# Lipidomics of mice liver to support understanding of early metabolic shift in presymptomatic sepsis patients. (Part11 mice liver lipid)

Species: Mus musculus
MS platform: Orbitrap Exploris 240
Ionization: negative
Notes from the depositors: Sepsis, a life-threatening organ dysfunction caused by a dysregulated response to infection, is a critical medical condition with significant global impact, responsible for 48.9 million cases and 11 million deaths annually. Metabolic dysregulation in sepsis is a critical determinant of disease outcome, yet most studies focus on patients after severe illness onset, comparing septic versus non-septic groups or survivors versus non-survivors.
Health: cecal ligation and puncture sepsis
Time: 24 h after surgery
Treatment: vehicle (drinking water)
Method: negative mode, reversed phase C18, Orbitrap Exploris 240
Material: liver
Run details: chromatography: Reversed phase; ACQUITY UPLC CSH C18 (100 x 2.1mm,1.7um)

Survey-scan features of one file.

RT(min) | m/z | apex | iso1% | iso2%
15.42 | 223.028 | 2.5e5 | - | -
15.44 | 1471.962 | 3.0e5 | 88 | 51
15.48 | 1475.994 | 1.5e5 | 96 | 37
15.58 | 223.028 | 1.7e5 | - | -
15.65 | 1473.977 | 6.6e4 | 100 | 57
15.67 | 1451.996 | 1.9e5 | 77 | 46
15.92 | 805.623 | 7.8e4 | 65 | -
16.14 | 718.854 | 1.1e5 | - | -
16.15 | 607.328 | 8.6e4 | - | -
16.34 | 226.966 | 2.0e5 | - | -
16.35 | 640.839 | 9.5e4 | - | -
16.38 | 776.814 | 6.3e4 | - | -
16.39 | 877.662 | 8.7e4 | - | -
16.43 | 492.362 | 6.4e4 | - | -
16.53 | 1053.885 | 9.3e4 | 78 | 27
16.87 | 491.359 | 2.0e5 | - | -
16.87 | 919.708 | 1.0e5 | 82 | 40
16.88 | 352.912 | 8.8e4 | - | -
16.89 | 708.826 | 9.1e4 | - | -
17.10 | 599.870 | 6.9e4 | - | -
17.39 | 786.842 | 7.2e4 | - | -
17.61 | 566.903 | 6.7e4 | - | -
18.78 | 297.153 | 1.3e5 | - | -
18.91 | 325.184 | 3.0e5 | - | -
18.92 | 223.985 | 6.3e4 | - | -
18.94 | 313.880 | 7.8e4 | - | -
19.02 | 379.156 | 9.8e4 | - | -
19.04 | 291.200 | 7.2e4 | - | -
19.21 | 277.184 | 8.9e4 | - | -
19.21 | 326.188 | 6.6e4 | - | -
19.30 | 265.148 | 6.5e4 | - | -
19.35 | 393.171 | 1.1e5 | - | -
19.36 | 288.858 | 7.0e4 | - | -
19.43 | 493.852 | 9.3e4 | - | -
19.45 | 296.890 | 1.9e5 | - | -
19.45 | 255.922 | 1.1e5 | - | -
19.45 | 517.843 | 7.7e4 | - | -
19.48 | 459.884 | 1.3e5 | - | -
19.58 | 329.085 | 7.4e4 | - | -
19.62 | 230.900 | 7.7e4 | - | -
19.68 | 394.891 | 1.4e5 | - | -
19.79 | 432.865 | 1.2e5 | - | -
19.81 | 228.903 | 1.2e5 | - | -
19.83 | 323.909 | 1.7e5 | - | -
19.85 | 326.903 | 7.0e4 | - | -
19.86 | 206.994 | 7.1e4 | - | -
19.95 | 407.187 | 6.3e4 | - | -
20.00 | 419.320 | 7.2e4 | - | -
20.05 | 731.833 | 1.2e5 | - | -
20.09 | 243.953 | 9.1e4 | - | -
20.12 | 595.859 | 1.5e5 | - | -
20.12 | 652.802 | 8.3e4 | - | -
20.12 | 626.798 | 7.0e4 | - | -
20.25 | 561.840 | 7.6e4 | - | -
20.27 | 585.830 | 9.5e4 | - | -
20.34 | 326.903 | 1.2e5 | - | -
20.34 | 462.878 | 8.5e4 | - | -
20.44 | 366.874 | 8.2e4 | - | -
20.45 | 444.891 | 1.5e5 | - | -
20.46 | 202.940 | 8.0e4 | - | -
20.49 | 653.817 | 7.5e4 | - | -
20.51 | 333.938 | 3.3e5 | - | -
20.51 | 584.814 | 7.5e4 | - | -
20.51 | 461.159 | 7.0e4 | - | -
20.52 | 394.890 | 1.8e5 | - | -
20.52 | 666.841 | 6.5e4 | - | -
20.53 | 638.824 | 1.1e5 | - | -
20.59 | 665.844 | 6.3e4 | - | -
20.60 | 706.812 | 1.1e5 | - | -
20.63 | 434.862 | 7.5e4 | - | -
20.67 | 364.877 | 1.2e5 | - | -
20.68 | 527.872 | 1.5e5 | - | -
20.73 | 537.901 | 2.3e5 | - | -
20.73 | 391.897 | 1.4e5 | - | -
20.73 | 570.837 | 1.1e5 | - | -
20.73 | 553.874 | 7.7e4 | - | -
20.77 | 401.925 | 2.3e5 | - | -
20.78 | 265.951 | 2.7e5 | - | -
20.78 | 376.903 | 1.4e5 | - | -
20.78 | 721.804 | 6.5e4 | - | -
20.79 | 597.856 | 7.0e4 | - | -
20.80 | 325.906 | 8.4e4 | - | -
20.82 | 663.846 | 1.4e5 | - | -
20.82 | 204.940 | 1.0e5 | - | -
20.82 | 529.146 | 6.4e4 | - | -
20.83 | 469.913 | 2.3e5 | - | -
20.86 | 240.929 | 1.7e5 | - | -
20.87 | 425.865 | 7.3e4 | - | -
20.89 | 231.932 | 2.5e5 | - | -
20.91 | 299.919 | 1.8e5 | - | -
20.91 | 357.877 | 1.1e5 | - | -
20.91 | 720.790 | 7.9e4 | - | -
20.91 | 261.892 | 7.4e4 | - | -
20.91 | 444.939 | 7.3e4 | - | -
20.94 | 367.906 | 3.5e5 | 19 | -
20.94 | 376.952 | 7.6e4 | - | -
20.94 | 201.941 | 6.7e4 | - | -
20.95 | 571.868 | 1.3e5 | - | -
20.95 | 298.887 | 1.3e5 | - | -
20.96 | 308.916 | 2.1e5 | - | -
20.96 | 458.868 | 8.8e4 | - | -
20.96 | 475.886 | 8.2e4 | - | -
20.96 | 629.828 | 6.5e4 | - | -
20.97 | 374.906 | 4.2e5 | - | -
20.97 | 435.894 | 2.5e5 | - | -
20.97 | 605.888 | 2.4e5 | - | -
20.97 | 500.853 | 1.8e5 | - | -
20.97 | 636.827 | 1.7e5 | - | -
20.97 | 704.814 | 1.6e5 | - | -
20.97 | 840.788 | 1.2e5 | - | -
20.97 | 502.850 | 1.1e5 | - | -
20.97 | 707.844 | 9.9e4 | - | -
20.97 | 799.820 | 9.8e4 | - | -
20.97 | 722.787 | 6.9e4 | - | -
20.97 | 694.785 | 6.8e4 | - | -
20.98 | 503.881 | 2.7e5 | 19 | -
20.98 | 673.874 | 2.1e5 | - | -
20.98 | 512.878 | 1.9e5 | - | -
20.98 | 568.840 | 1.8e5 | - | -
20.98 | 741.861 | 1.5e5 | - | -
20.98 | 639.856 | 1.4e5 | - | -
20.98 | 772.801 | 1.3e5 | - | -
20.98 | 842.789 | 1.0e5 | - | -
20.98 | 774.800 | 9.4e4 | - | -
20.99 | 782.831 | 3.9e5 | - | -
20.99 | 918.806 | 2.0e5 | - | -
20.99 | 784.830 | 1.9e5 | - | -
20.99 | 867.805 | 1.3e5 | - | -
20.99 | 920.806 | 1.3e5 | - | -
20.99 | 385.938 | 1.3e5 | - | -
20.99 | 556.874 | 1.2e5 | - | -
20.99 | 352.912 | 1.0e5 | - | -
20.99 | 624.861 | 1.0e5 | - | -
20.99 | 1003.778 | 8.7e4 | - | -
20.99 | 788.779 | 7.7e4 | - | -
20.99 | 664.828 | 7.3e4 | - | -
20.99 | 216.937 | 6.7e4 | - | -
21.00 | 850.817 | 3.0e5 | 25 | 45
21.00 | 986.793 | 2.3e5 | - | -
21.00 | 580.866 | 2.1e5 | - | -
21.00 | 711.838 | 1.4e5 | - | -
21.00 | 692.849 | 1.3e5 | - | -
21.00 | 855.836 | 1.3e5 | - | -
21.00 | 868.793 | 1.3e5 | - | -
21.00 | 825.819 | 1.3e5 | - | -
21.00 | 215.868 | 1.2e5 | - | -
21.00 | 893.809 | 1.1e5 | - | -
21.00 | 488.887 | 1.1e5 | - | -
21.00 | 543.874 | 8.3e4 | - | -
21.00 | 830.827 | 7.8e4 | - | -
21.00 | 558.872 | 7.8e4 | - | -
21.00 | 621.861 | 7.8e4 | - | -
21.00 | 978.765 | 7.0e4 | - | -
21.00 | 983.785 | 6.5e4 | - | -
21.01 | 371.901 | 3.0e5 | - | -
21.01 | 996.823 | 2.7e5 | - | -
21.01 | 439.888 | 2.7e5 | - | -
21.01 | 343.995 | 2.7e5 | - | -
21.01 | 225.897 | 2.3e5 | - | -
21.01 | 1012.796 | 2.1e5 | 50 | -
21.01 | 847.812 | 1.9e5 | 67 | -
21.01 | 756.821 | 1.9e5 | - | -
21.01 | 507.875 | 1.7e5 | - | -
21.01 | 1058.789 | 1.6e5 | - | -
21.01 | 575.862 | 1.6e5 | - | -
21.01 | 643.850 | 1.5e5 | - | -
21.01 | 974.827 | 1.3e5 | - | -
21.01 | 228.963 | 1.3e5 | - | -
21.01 | 689.847 | 1.2e5 | - | -
21.01 | 1030.774 | 1.1e5 | - | -
21.01 | 402.884 | 1.1e5 | - | -
21.01 | 1054.781 | 1.0e5 | - | -
21.01 | 1122.769 | 1.0e5 | - | -
21.01 | 976.765 | 1.0e5 | - | -
21.01 | 1048.765 | 9.8e4 | - | -
21.01 | 742.850 | 9.8e4 | - | -
21.01 | 379.931 | 9.2e4 | - | -
21.01 | 915.797 | 8.6e4 | - | -
21.01 | 284.925 | 8.3e4 | - | -
21.01 | 757.833 | 7.9e4 | - | -
21.01 | 680.883 | 7.8e4 | - | -
21.01 | 233.930 | 7.8e4 | - | -
21.01 | 898.810 | 7.4e4 | - | -
21.01 | 596.840 | 7.1e4 | - | -
21.01 | 846.800 | 6.6e4 | - | -
21.02 | 876.821 | 4.1e5 | 32 | -
21.02 | 928.835 | 4.1e5 | - | -
21.02 | 770.864 | 3.7e5 | 28 | 23
21.02 | 249.978 | 3.5e5 | - | -
21.02 | 944.809 | 3.3e5 | 31 | -
21.02 | 922.816 | 2.9e5 | 34 | -
21.02 | 990.803 | 2.7e5 | - | -
21.02 | 838.852 | 2.6e5 | 40 | -
21.02 | 906.840 | 2.2e5 | - | -
21.02 | 400.909 | 2.2e5 | - | -
21.02 | 1064.809 | 2.1e5 | - | -
21.02 | 870.803 | 1.9e5 | 58 | 57
21.02 | 779.824 | 1.7e5 | - | -
21.02 | 332.922 | 1.6e5 | - | -
21.02 | 628.873 | 1.6e5 | - | -
21.02 | 960.784 | 1.5e5 | 50 | -
21.02 | 708.826 | 1.5e5 | - | -
21.02 | 1070.760 | 1.4e5 | - | -
21.02 | 201.071 | 1.4e5 | - | -
21.02 | 1132.797 | 1.3e5 | - | -
21.02 | 912.790 | 1.2e5 | - | -
21.02 | 500.914 | 1.2e5 | - | -
21.02 | 1044.752 | 1.2e5 | - | -
21.02 | 775.832 | 1.1e5 | - | -
21.02 | 620.844 | 1.1e5 | - | -
21.02 | 908.776 | 1.1e5 | 64 | -
21.02 | 997.765 | 1.1e5 | - | -
21.02 | 789.851 | 1.0e5 | - | -
21.02 | 828.821 | 1.0e5 | - | -
21.02 | 227.894 | 9.5e4 | - | -
21.02 | 552.858 | 8.7e4 | - | -
21.02 | 783.834 | 7.2e4 | - | -
21.02 | 386.939 | 7.1e4 | - | -
21.02 | 778.812 | 7.1e4 | - | -
21.02 | 667.855 | 7.1e4 | - | -
21.02 | 894.802 | 6.5e4 | - | -
21.03 | 203.087 | 3.1e5 | - | -
21.03 | 798.810 | 2.8e5 | - | -
21.03 | 866.798 | 2.6e5 | - | -
21.03 | 1002.773 | 2.1e5 | - | -
21.03 | 662.835 | 2.0e5 | - | -
21.03 | 734.829 | 2.0e5 | 37 | 36
21.03 | 1116.749 | 1.9e5 | - | -
21.03 | 882.775 | 1.8e5 | - | -
21.03 | 1080.783 | 1.7e5 | - | -
21.03 | 814.787 | 1.6e5 | - | -
21.03 | 824.808 | 1.6e5 | - | -
21.03 | 938.791 | 1.3e5 | - | -
21.03 | 826.817 | 1.3e5 | - | -
21.03 | 396.891 | 1.3e5 | - | -
21.03 | 1096.755 | 1.3e5 | - | -
21.03 | 696.860 | 1.2e5 | - | -
21.03 | 950.763 | 1.2e5 | - | -
21.03 | 688.833 | 1.1e5 | - | -
21.03 | 988.794 | 1.1e5 | - | -
21.03 | 1064.745 | 1.0e5 | - | -
21.03 | 750.804 | 8.4e4 | - | -
21.03 | 900.821 | 7.7e4 | - | -
21.03 | 614.896 | 7.2e4 | - | -
21.03 | 264.934 | 6.5e4 | - | -
21.03 | 606.872 | 6.3e4 | - | -
21.04 | 934.785 | 2.5e5 | 34 | -
21.04 | 666.842 | 2.1e5 | - | -
21.04 | 802.816 | 1.8e5 | 66 | -
21.04 | 203.074 | 1.5e5 | - | -
21.04 | 530.867 | 1.5e5 | - | -
21.04 | 203.082 | 1.5e5 | - | -
21.04 | 892.795 | 1.4e5 | - | -
21.04 | 598.854 | 1.4e5 | - | -
21.04 | 776.816 | 1.3e5 | - | -
21.04 | 1086.736 | 1.3e5 | - | -
21.04 | 1074.766 | 1.3e5 | - | -
21.04 | 560.886 | 1.2e5 | - | -
21.04 | 746.801 | 1.2e5 | - | -
21.04 | 1028.772 | 1.1e5 | - | -
21.04 | 1006.778 | 1.1e5 | - | -
21.04 | 612.896 | 1.0e5 | - | -
21.04 | 1154.729 | 9.7e4 | - | -
21.04 | 968.809 | 9.4e4 | - | -
21.04 | 864.787 | 7.5e4 | - | -
21.04 | 227.496 | 7.5e4 | - | -
21.04 | 990.742 | 6.3e4 | - | -
21.05 | 844.803 | 1.4e5 | - | -
21.05 | 764.848 | 1.4e5 | - | -
21.05 | 996.760 | 1.4e5 | - | -
21.05 | 1018.752 | 1.4e5 | - | -
21.05 | 780.825 | 1.3e5 | - | -
21.05 | 832.835 | 1.1e5 | 67 | -
21.05 | 980.777 | 1.1e5 | - | -
21.05 | 678.814 | 9.8e4 | - | -
21.05 | 916.799 | 8.6e4 | - | -
21.05 | 668.840 | 7.6e4 | - | -
21.05 | 984.786 | 7.6e4 | - | -
21.05 | 1042.753 | 7.2e4 | - | -
21.05 | 974.767 | 7.0e4 | - | -
21.05 | 462.880 | 6.6e4 | - | -
21.05 | 740.785 | 6.3e4 | - | -
21.07 | 310.931 | 3.8e5 | - | -
21.07 | 254.917 | 3.1e5 | - | -
21.07 | 322.904 | 2.8e5 | - | -
21.07 | 594.855 | 2.4e5 | - | -
21.07 | 526.868 | 2.3e5 | - | -
21.07 | 458.880 | 2.2e5 | - | -
21.07 | 792.795 | 1.6e5 | - | -
21.07 | 860.786 | 1.4e5 | - | -
21.07 | 640.842 | 1.3e5 | - | -
21.07 | 420.841 | 1.0e5 | - | -
21.07 | 542.841 | 9.8e4 | - | -
21.07 | 504.868 | 9.2e4 | - | -
21.07 | 474.853 | 7.4e4 | - | -
21.08 | 928.773 | 1.5e5 | - | -
21.08 | 724.810 | 1.3e5 | - | -
21.08 | 712.838 | 1.2e5 | - | -
21.08 | 572.855 | 1.2e5 | - | -
21.08 | 944.748 | 1.1e5 | - | -
21.08 | 436.884 | 1.0e5 | - | -
21.08 | 1012.735 | 7.4e4 | - | -
21.09 | 588.837 | 1.4e5 | - | -
21.09 | 876.761 | 9.3e4 | - | -
21.09 | 634.828 | 7.6e4 | - | -
21.09 | 488.828 | 6.7e4 | - | -
21.10 | 390.892 | 2.3e5 | - | -
21.10 | 656.824 | 1.3e5 | - | -
21.10 | 520.849 | 1.2e5 | - | -
21.10 | 728.813 | 6.5e4 | - | -
21.11 | 808.771 | 7.0e4 | - | -
21.11 | 770.802 | 6.4e4 | - | -
21.11 | 396.849 | 6.3e4 | - | -
21.12 | 384.874 | 1.3e5 | - | -
21.12 | 702.816 | 7.0e4 | - | -
21.12 | 202.940 | 6.6e4 | - | -
21.13 | 644.850 | 1.2e5 | - | -
21.14 | 492.898 | 1.2e5 | 24 | -
21.14 | 260.873 | 8.1e4 | - | -
21.14 | 718.793 | 7.4e4 | - | -
21.14 | 922.757 | 6.5e4 | - | -
21.15 | 452.862 | 1.2e5 | - | -
21.15 | 316.887 | 1.2e5 | - | -
21.15 | 650.808 | 8.1e4 | - | -
21.15 | 232.922 | 6.8e4 | - | -
21.19 | 424.911 | 1.5e5 | - | -
21.20 | 200.859 | 1.1e5 | - | -
21.20 | 566.841 | 7.2e4 | - | -
21.23 | 272.959 | 1.5e5 | - | -
21.27 | 576.863 | 1.2e5 | - | -
21.27 | 514.833 | 9.0e4 | - | -
21.27 | 582.820 | 8.4e4 | - | -
21.28 | 227.795 | 7.4e4 | - | -
21.30 | 622.856 | 7.9e4 | - | -
21.31 | 356.923 | 1.1e5 | - | -
21.35 | 249.978 | 3.5e5 | 11 | -
21.35 | 239.949 | 2.6e5 | - | -
21.35 | 229.921 | 1.8e5 | - | -
21.35 | 231.917 | 1.4e5 | - | -
21.35 | 352.853 | 1.3e5 | - | -
21.35 | 225.798 | 1.0e5 | - | -
21.35 | 252.927 | 8.5e4 | - | -
21.35 | 241.946 | 7.9e4 | - | -
21.35 | 205.988 | 7.3e4 | - | -
21.35 | 239.903 | 7.0e4 | - | -
21.36 | 217.865 | 2.1e5 | - | -
21.36 | 303.939 | 8.1e4 | - | -
21.36 | 313.968 | 7.5e4 | - | -
21.36 | 361.889 | 6.4e4 | - | -
21.37 | 712.777 | 6.9e4 | - | -
